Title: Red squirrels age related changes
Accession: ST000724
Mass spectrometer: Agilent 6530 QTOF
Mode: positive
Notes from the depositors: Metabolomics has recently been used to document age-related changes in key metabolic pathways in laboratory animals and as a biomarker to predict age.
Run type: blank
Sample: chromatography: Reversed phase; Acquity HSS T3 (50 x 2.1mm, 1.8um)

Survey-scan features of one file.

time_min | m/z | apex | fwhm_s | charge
27.20 | 877.026 | 5.1e3 | 6 | -
27.20 | 370.427 | 3.2e3 | 33 | -
27.21 | 905.026 | 9.1e3 | 13 | -
27.21 | 174.971 | 7.1e3 | 33 | -
27.21 | 735.772 | 6.3e3 | 18 | -
27.21 | 934.002 | 4.5e3 | 22 | 1
27.21 | 924.014 | 3.7e3 | 5 | -
27.23 | 850.678 | 3.7e3 | 11 | -
27.24 | 741.602 | 7.6e3 | 14 | 1
27.25 | 876.769 | 6.1e3 | 4 | -
27.25 | 638.573 | 4.9e3 | 6 | 1
27.25 | 902.767 | 4.9e3 | 6 | -
27.25 | 933.733 | 4.5e3 | 25 | 1
27.26 | 927.753 | 3.9e3 | 10 | 1
27.26 | 666.610 | 3.7e3 | 8 | 1
27.28 | 603.536 | 7.3e3 | 9 | 1
27.28 | 875.716 | 5.5e3 | 29 | -
27.28 | 155.003 | 4.1e3 | 29 | -
27.28 | 656.597 | 5.6e3 | 6 | 1
27.28 | 101.965 | 5.2e3 | 29 | -
27.28 | 891.746 | 4.5e3 | 29 | 1
27.28 | 736.590 | 4.4e3 | 16 | 1
27.29 | 186.982 | 1.3e4 | 29 | -
27.29 | 631.529 | 4.2e3 | 8 | 1
27.29 | 143.031 | 3.7e3 | 29 | -
27.30 | 145.955 | 1.5e4 | 29 | -
27.30 | 827.699 | 8.0e3 | 14 | 1
27.30 | 865.727 | 7.3e3 | 29 | 1
27.32 | 735.583 | 7.8e3 | 14 | -
27.32 | 695.577 | 6.9e3 | 29 | -
27.33 | 159.983 | 5.6e3 | 29 | -
27.34 | 879.742 | 8.1e3 | 29 | -
27.35 | 909.754 | 7.7e3 | 29 | -
27.35 | 696.585 | 4.0e3 | 12 | 1
27.35 | 867.732 | 3.4e3 | 29 | 1
27.37 | 671.577 | 1.6e4 | 29 | 1
27.37 | 140.995 | 1.1e4 | 29 | -
27.38 | 910.745 | 3.7e3 | 20 | -
27.38 | 142.990 | 4.6e3 | 29 | -
27.38 | 74.097 | 3.5e3 | 29 | -
